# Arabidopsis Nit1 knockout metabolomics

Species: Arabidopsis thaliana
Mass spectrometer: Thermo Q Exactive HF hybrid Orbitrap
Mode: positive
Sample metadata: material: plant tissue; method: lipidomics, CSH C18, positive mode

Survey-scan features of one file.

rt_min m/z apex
5.66 662.5875 6.0e5
5.66 765.5504 5.7e5
5.66 838.5582 5.5e5
5.66 693.6394 5.4e5
5.67 664.6038 2.2e6
5.67 325.2210 5.3e5
5.68 629.5667 2.9e6
5.69 669.5592 1.7e6
5.69 622.5413 8.8e5
5.69 929.6175 6.3e5
5.70 905.5804 9.0e5
5.70 277.1804 5.9e5
5.70 302.1448 5.7e5
5.70 829.5817 1.6e6
5.71 891.5282 3.3e6
5.71 893.5318 1.2e6
5.72 214.0803 1.7e6
5.73 141.0006 4.5e6
5.73 214.0743 7.3e5
5.74 892.5310 2.4e6
5.74 366.2643 1.4e6
5.74 824.6258 8.1e5
5.74 667.5448 6.0e5
5.74 894.5335 5.6e5
5.74 812.6925 3.3e6
5.74 814.6294 2.1e6
5.74 151.0756 1.7e6
5.74 766.6526 1.4e6
5.74 887.5678 1.1e6
5.74 805.5863 6.4e5
5.74 527.4832 6.2e5
5.75 767.6317 2.4e6
5.75 811.6732 1.2e6
5.75 547.3466 8.1e5
5.77 828.6563 1.7e6
5.77 901.5491 6.4e5
5.78 766.5370 5.4e6
5.78 537.5363 4.9e6
5.78 532.4404 3.9e6
5.78 850.6394 1.8e6
5.78 760.5857 9.1e5
5.78 919.5592 8.5e5
5.78 508.5825 8.0e5
5.78 624.6413 6.8e5
5.78 996.7147 6.5e5
5.79 540.5358 3.6e6
5.79 791.5662 1.6e6
5.79 800.6170 1.3e6
5.79 515.4135 9.4e5
5.79 834.6000 6.2e5
5.79 770.5706 1.7e6
5.79 868.6078 1.2e6
5.79 788.5189 9.1e5
5.80 993.6500 2.5e6
5.80 988.6943 8.0e5
5.80 562.5180 7.9e5
5.80 191.0706 5.2e5
5.81 131.1626 1.6e6
5.81 478.3901 7.2e5
5.81 747.6086 5.9e5
5.81 842.5919 3.4e6
5.81 301.1413 3.3e6
5.81 864.5737 9.3e5
5.81 452.3626 8.0e5
5.81 413.2667 8.0e5
5.81 551.4255 6.6e5
5.83 160.0230 6.0e5
5.84 451.3577 1.6e6
5.84 503.4101 1.3e6
5.84 156.1134 1.1e6
5.84 629.4552 1.9e6
5.84 163.1330 1.8e6
5.84 258.0979 6.5e5
5.84 766.6531 5.0e5
5.85 749.6245 5.2e6
5.85 573.4883 2.4e6
5.85 152.1285 1.3e6
5.85 214.1021 1.2e6
5.86 313.2739 2.3e6
5.86 335.2584 2.0e6
5.86 662.5738 1.0e6
5.86 617.5148 9.7e5
5.86 152.1325 9.1e5
5.86 337.2744 6.9e5
5.86 791.6232 5.5e5
5.86 152.3793 5.3e5
5.87 219.0478 7.8e5
5.87 767.6327 6.4e5
5.88 508.5823 2.5e6
5.88 1165.0086 1.1e6
5.88 801.6594 6.4e5
5.88 754.5535 5.4e5
5.89 534.5252 4.9e6
5.89 778.5909 3.2e6
5.89 736.5439 1.4e6
5.89 165.8606 1.3e6
5.89 473.3996 9.8e5
5.89 748.5924 8.6e5
5.89 165.8651 8.3e5
5.89 753.5492 6.8e5
5.89 731.4928 6.3e5
5.89 722.5308 5.8e5
5.89 170.1171 5.6e5
5.89 707.4923 2.5e6
5.89 166.1114 5.8e5
5.90 406.7942 6.0e5
5.90 607.3912 5.5e5
5.91 574.5177 3.8e6
5.91 848.5060 5.9e5
5.91 800.6176 9.7e5
5.91 856.6070 7.3e5
5.92 887.5668 9.6e5
5.92 805.6120 6.6e5
5.93 800.6557 1.0e6
5.94 131.1629 1.4e6
5.94 300.1449 1.2e6
5.94 228.1052 6.2e5
5.95 313.2741 3.1e6
5.95 577.5198 2.7e6
5.95 339.2899 2.5e6
5.95 629.5670 1.1e6
5.95 611.5564 1.1e6
5.95 595.5303 9.9e5
5.95 795.5391 9.5e5
5.95 503.4103 7.1e5
5.96 802.6408 1.5e6
5.96 664.6037 9.2e5
5.96 214.1019 1.2e6
5.97 770.5710 2.4e6
5.97 242.1209 6.5e5
5.97 669.5592 5.5e5
5.97 796.5435 5.4e5
5.99 762.6021 2.7e6
5.99 596.5259 1.8e6
5.99 909.5385 1.6e6
5.99 601.4817 9.0e5
5.99 891.5277 7.5e5
5.99 436.3426 7.3e5
5.99 865.5275 7.2e5
5.99 792.5539 5.9e5
5.99 281.1654 7.4e5
5.99 325.2209 5.4e5
5.99 627.5512 5.3e5
6.00 151.0756 6.4e5
6.00 767.6561 5.3e5
6.01 812.6940 1.3e6
6.01 475.4307 7.8e5
6.01 660.5584 6.2e5
6.01 214.1017 1.5e6
6.02 938.6791 4.4e6
6.02 766.6531 1.0e6
6.03 301.1413 3.9e6
6.03 768.5786 2.4e6
6.03 413.2667 1.0e6
6.03 925.5379 8.1e5
6.04 903.5646 1.8e6
6.04 188.0551 5.9e5
6.04 812.5799 5.6e5
6.04 787.6020 5.5e5
6.05 782.6460 1.9e6
6.05 765.6185 5.5e5
6.07 810.5992 1.1e6
6.07 279.1527 5.7e5
6.08 767.6344 2.3e6
6.08 811.6730 6.1e5
6.09 838.6391 5.0e6
6.09 654.6043 3.3e6
6.09 969.6498 1.0e6
6.09 964.6949 5.2e5
6.10 156.1133 8.5e5
6.10 200.0740 7.5e5
6.11 800.6251 4.6e6
6.11 839.6426 2.6e6
6.11 366.2644 1.4e6
6.11 814.6333 1.1e6
6.11 206.0896 9.0e5
6.11 852.6492 7.8e5
6.12 907.5345 2.1e6
6.12 478.3898 6.9e5
6.13 856.6074 8.3e5
6.14 536.5772 6.2e5
6.15 214.1021 1.1e6
6.18 223.3819 5.0e6
6.18 223.6323 3.9e6
6.18 223.3889 3.4e6
6.18 223.6393 2.5e6
6.18 1008.6820 1.0e6
6.18 721.5584 8.6e5
6.18 996.6658 7.9e5
6.18 835.5338 5.2e5
6.20 895.4419 1.1e6
6.20 615.2462 5.9e5
6.21 886.2379 6.5e5
6.21 304.2146 6.0e5
6.21 980.6480 2.8e6
6.21 720.5543 2.1e6
6.21 994.6651 2.0e6
6.21 894.0579 6.3e5
6.21 568.4275 6.2e5
6.22 750.6674 1.2e6
6.22 838.6589 1.1e6
6.23 214.0995 9.6e5
6.24 844.6076 5.4e6
6.24 749.6645 3.9e6
6.24 915.5258 3.1e6
6.24 870.6222 1.5e6
6.24 990.7096 1.1e6
6.24 782.6451 7.4e5
6.24 751.5519 5.9e5
6.27 131.1625 1.5e6
6.27 448.8412 5.3e5
6.27 760.6990 4.9e6
6.27 543.4933 2.6e6
6.27 939.5495 2.4e6
6.27 203.1797 2.3e6
6.27 873.5808 2.1e6
6.27 766.6514 1.9e6
6.27 217.1952 1.9e6
6.27 826.6775 1.7e6
6.27 810.6011 1.5e6
6.27 475.4305 1.5e6
6.27 748.6159 1.5e6
6.27 407.3677 1.5e6
6.27 271.2425 1.4e6
6.27 746.5713 1.4e6
6.27 714.6566 1.4e6
6.27 353.3207 1.3e6
6.27 800.6602 1.3e6
6.27 812.6945 1.3e6
6.27 552.4333 1.3e6
6.27 285.2581 1.3e6
6.27 907.5334 1.2e6
6.27 759.6771 1.1e6
6.27 259.2423 1.1e6
6.27 339.3052 1.1e6
6.27 597.5405 1.1e6
6.27 421.3832 1.1e6
6.27 189.1640 1.1e6
6.27 866.5894 9.5e5
6.27 350.2547 9.3e5
6.27 209.0811 9.0e5
6.27 191.1796 8.9e5
6.27 135.1169 8.9e5
6.27 848.6603 8.5e5
6.27 896.6737 8.3e5
6.27 327.3050 8.3e5
6.27 461.4149 8.2e5
6.27 151.0755 8.0e5
6.27 177.1640 7.9e5
6.27 489.4461 7.8e5
6.27 257.2266 7.6e5
6.27 529.4779 7.5e5
6.27 163.1483 7.5e5
6.27 325.2895 7.3e5
6.27 696.6169 7.2e5
6.27 231.2110 7.0e5
6.27 395.3676 6.9e5
6.27 791.6241 6.3e5
6.27 585.5409 6.2e5
6.27 245.2268 6.1e5
6.27 599.4835 6.0e5
6.27 747.6091 5.9e5
6.27 802.7450 5.8e5
6.27 169.9014 5.7e5
6.27 191.0705 5.7e5
6.27 381.3523 5.1e5
6.31 214.1056 5.1e5
6.31 638.5734 4.8e6
6.31 313.2740 4.6e6
6.31 337.2741 3.8e6
6.31 789.6168 3.3e6
6.31 631.4711 1.8e6
6.31 593.5152 1.7e6
6.31 753.6191 1.5e6
6.31 152.6324 1.3e6
6.31 552.5149 8.8e5
6.31 152.6364 8.8e5
6.31 263.2372 7.5e5
6.31 553.5186 5.7e5
6.31 152.8832 5.5e5
6.31 673.4558 5.1e5
6.32 683.4850 7.0e5
6.32 867.5435 5.6e5
6.32 783.6494 5.3e5
6.33 214.1018 1.2e6
6.34 131.1626 1.6e6
6.35 931.5955 6.0e5
6.37 536.6142 5.4e5
6.38 641.5124 4.4e6
6.38 413.2668 8.7e5
6.38 436.3427 6.2e5
6.39 301.1414 3.8e6
6.40 878.6703 1.7e6
6.41 852.6550 2.1e6
6.41 794.5684 1.4e6
6.41 856.6887 1.4e6
6.41 619.5478 5.9e5
6.42 772.5863 5.5e6
6.42 830.6727 1.9e6
6.42 407.3677 8.9e5
6.42 866.6643 7.2e5
6.42 892.6087 9.5e5
6.43 442.4049 4.5e6
6.43 840.6494 1.9e6
6.43 753.6184 1.2e6
6.44 870.6233 4.9e6
6.44 748.6613 4.0e6
6.44 891.5648 1.6e6
6.44 1021.6813 9.9e5
6.44 896.6227 5.7e5
6.45 545.5091 4.6e6
6.45 339.3052 7.7e5
6.46 214.0743 6.3e5
6.47 892.5354 4.4e6
6.47 915.5259 4.2e6
6.47 552.5147 1.0e6
6.47 223.3818 7.6e5
6.47 980.6487 7.4e5
6.47 652.6722 6.5e5
6.47 562.5355 6.3e5
6.47 223.6324 5.6e5
6.49 214.1020 1.3e6
6.52 641.5125 4.9e6
6.52 568.4284 2.9e6
6.52 862.6181 1.6e6
6.52 880.6301 1.6e6
6.52 619.5297 6.6e5
6.52 664.5885 5.0e5
6.53 854.6648 7.6e5
6.54 569.4356 5.1e6
6.54 165.1277 4.4e6
6.54 301.1413 4.0e6
6.54 662.5730 1.3e6
6.54 781.5813 6.1e5
6.54 410.7786 5.2e5
6.55 696.5913 2.6e6
6.55 701.5488 8.4e5
6.55 667.5283 7.5e5
6.55 679.5700 6.5e5
6.57 617.6027 1.0e6
6.57 783.6490 5.9e5
6.57 858.6228 5.7e5
6.58 737.6221 3.4e6
6.58 760.6988 8.7e5
6.58 302.1449 6.5e5
6.58 679.4323 1.6e6
6.58 805.6132 1.1e6
6.59 800.6574 2.7e6
6.59 824.6180 2.0e6
6.59 782.6460 9.8e5
6.59 413.2667 8.6e5
6.59 846.5994 6.1e5
6.59 434.8256 5.5e5
6.60 748.6613 3.8e6
6.60 702.6022 2.8e6
6.60 753.6180 1.9e6
6.60 131.1629 1.6e6
6.60 848.6596 1.5e6
6.60 363.2687 1.2e6
6.60 807.5932 6.3e5
6.60 677.5883 6.2e5
6.60 821.5875 5.7e5
6.61 826.6777 1.2e6
6.62 562.5355 1.5e6
6.62 676.5856 1.4e6
6.63 798.6024 3.5e6
6.63 695.6140 3.4e6
6.63 654.6043 3.4e6
6.63 730.6512 2.3e6
6.63 327.3051 1.2e6
6.63 827.6811 8.2e5
6.63 285.2581 6.4e5
6.64 735.6066 1.4e6
6.64 820.5852 1.1e6
6.64 635.6138 9.7e5
6.64 585.5014 7.5e5
6.64 822.6440 7.5e5
6.64 675.6060 5.6e5
6.64 629.5129 5.5e5
6.65 131.1630 1.4e6
6.65 625.5607 5.1e5
6.65 807.6304 5.0e5
6.67 624.5574 1.3e6
6.67 848.5803 7.7e5
6.67 247.1669 5.1e5
6.68 812.6939 4.4e6
6.68 766.6527 4.2e6
6.68 811.6728 2.0e6
6.68 236.1679 1.9e6
6.68 489.3734 1.2e6
6.68 788.6090 1.0e6
6.68 217.1952 8.5e5
6.68 203.1796 6.8e5
6.68 625.4989 6.4e5
6.68 463.4305 6.3e5
6.68 381.2797 5.8e5
6.68 287.2010 5.3e5
6.69 191.1069 3.8e6
6.69 805.5898 1.9e6
6.69 407.3677 1.8e6
